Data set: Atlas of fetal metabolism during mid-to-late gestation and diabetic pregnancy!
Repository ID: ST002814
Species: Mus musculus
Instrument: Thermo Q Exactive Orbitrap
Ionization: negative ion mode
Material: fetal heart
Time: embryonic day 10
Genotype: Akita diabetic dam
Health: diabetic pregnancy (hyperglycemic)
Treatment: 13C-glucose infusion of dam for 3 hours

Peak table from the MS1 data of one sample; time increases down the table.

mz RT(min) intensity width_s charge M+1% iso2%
168.9808 10.25 8.4e4 31 - - -
154.0137 10.25 2.9e4 17 - - -
535.0846 10.25 2.9e4 17 - - -
188.9389 10.25 2.8e4 28 - - -
121.0034 10.25 2.7e4 14 - - -
214.9392 10.25 2.6e4 38 - - -
200.9431 10.25 2.4e4 45 - - -
206.0317 10.25 2.2e4 14 - - -
110.0237 10.25 1.7e4 209 - - -
233.0305 10.25 1.6e4 25 - - -
139.0392 10.25 1.5e4 14 - - -
134.9721 10.25 1.4e4 18 - - -
262.9536 10.31 2.2e5 21 - - -
209.0299 10.31 1.9e5 28 1 8 -
236.0236 10.31 7.7e4 17 - - -
165.0398 10.31 7.5e4 24 - - -
340.9308 10.31 6.7e4 17 - - -
112.0142 10.31 6.7e4 21 - - -
313.0044 10.31 3.9e4 28 - - -
374.9518 10.31 3.4e4 17 - - -
254.9818 10.31 2.4e4 17 - - -
390.9820 10.31 2.2e4 17 - - -
85.0032 10.31 1.4e4 213 - - -
221.0303 10.31 1.4e4 17 - - -
201.0148 10.31 1.3e4 17 - - -
156.0043 10.36 2.4e5 21 - - -
228.9211 10.36 1.4e5 24 - - -
88.9952 10.36 7.2e4 14 - - -
829.0791 10.36 5.8e4 14 - - -
655.1110 10.36 4.8e4 17 - - -
753.0843 10.36 4.6e4 17 - - -
649.0970 10.36 4.2e4 17 - - -
234.0044 10.36 2.2e4 37 - - -
822.2338 10.36 2.0e4 13 - - -
142.9800 10.36 1.6e4 31 - - -
231.0510 10.36 1.4e4 62 - - -
769.0527 10.36 1.4e4 13 - - -
158.0815 10.36 1.3e4 191 - - -
198.9916 10.36 1.3e4 14 - - -
633.1279 10.42 3.4e5 17 1 26 9
709.1183 10.42 3.1e5 24 1 27 -
110.9689 10.42 2.7e5 13 - - -
208.9465 10.42 1.6e5 21 - - -
731.1027 10.42 1.6e5 21 1 30 -
588.0753 10.42 1.2e5 21 1 29 -
209.9756 10.42 1.2e5 17 - - -
201.0401 10.42 7.0e4 21 - - -
150.9616 10.42 5.6e4 21 - - -
306.9242 10.42 5.5e4 13 - - -
128.9670 10.42 5.1e4 17 - - -
144.9447 10.42 5.1e4 17 - - -
610.1133 10.42 4.9e4 17 - - -
128.9796 10.42 4.5e4 13 - - -
300.0763 10.42 4.4e4 17 - - -
230.9289 10.42 4.2e4 21 - - -
132.9941 10.42 4.2e4 17 - - -
269.9431 10.42 3.9e4 13 - - -
198.0151 10.42 3.7e4 31 - - -
306.0674 10.42 3.6e4 13 - - -
747.0708 10.42 3.4e4 17 - - -
182.9279 10.42 3.4e4 58 - - -
667.0649 10.42 3.3e4 17 1 48 -
112.9869 10.42 3.2e4 13 - - -
184.9369 10.42 3.1e4 48 - - -
224.9112 10.42 2.9e4 17 - - -
198.0041 10.42 2.9e4 37 - - -
88.9981 10.42 2.7e4 17 - - -
556.1456 10.42 2.6e4 13 - - -
88.9906 10.42 2.6e4 14 - - -
306.9115 10.42 2.5e4 13 - - -
851.0582 10.42 2.4e4 17 - - -
444.9045 10.42 2.1e4 13 - - -
166.0654 10.42 1.9e4 325 - - -
99.9884 10.42 1.9e4 13 - - -
168.9597 10.42 1.8e4 13 - - -
169.9845 10.48 2.1e5 14 - - -
270.9395 10.48 1.8e5 17 - - -
287.9537 10.48 1.5e5 17 - - -
366.9272 10.48 1.4e5 17 - - -
220.9395 10.48 7.8e4 14 - - -
256.9707 10.48 7.0e4 14 - - -
289.9496 10.48 6.6e4 17 - - -
348.9147 10.48 6.5e4 38 - - -
290.9471 10.48 4.1e4 17 - - -
365.9309 10.48 3.9e4 13 - - -
281.0519 10.48 3.7e4 13 - - -
246.0621 10.48 3.4e4 14 - - -
244.9527 10.48 3.3e4 13 - - -
203.0558 10.48 3.0e4 24 - - -
286.9248 10.48 2.9e4 17 - - -
328.8960 10.48 2.8e4 20 - - -
211.9716 10.48 2.6e4 13 - - -
154.0249 10.48 2.6e4 31 - - -
298.9170 10.48 2.3e4 17 - - -
298.9635 10.48 2.1e4 17 - - -
180.9808 10.48 2.1e4 30 - - -
233.0667 10.48 1.9e4 24 - - -
246.8940 10.48 1.8e4 13 - - -
208.9372 10.53 2.8e5 17 - - -
267.9530 10.53 1.5e5 13 - - -
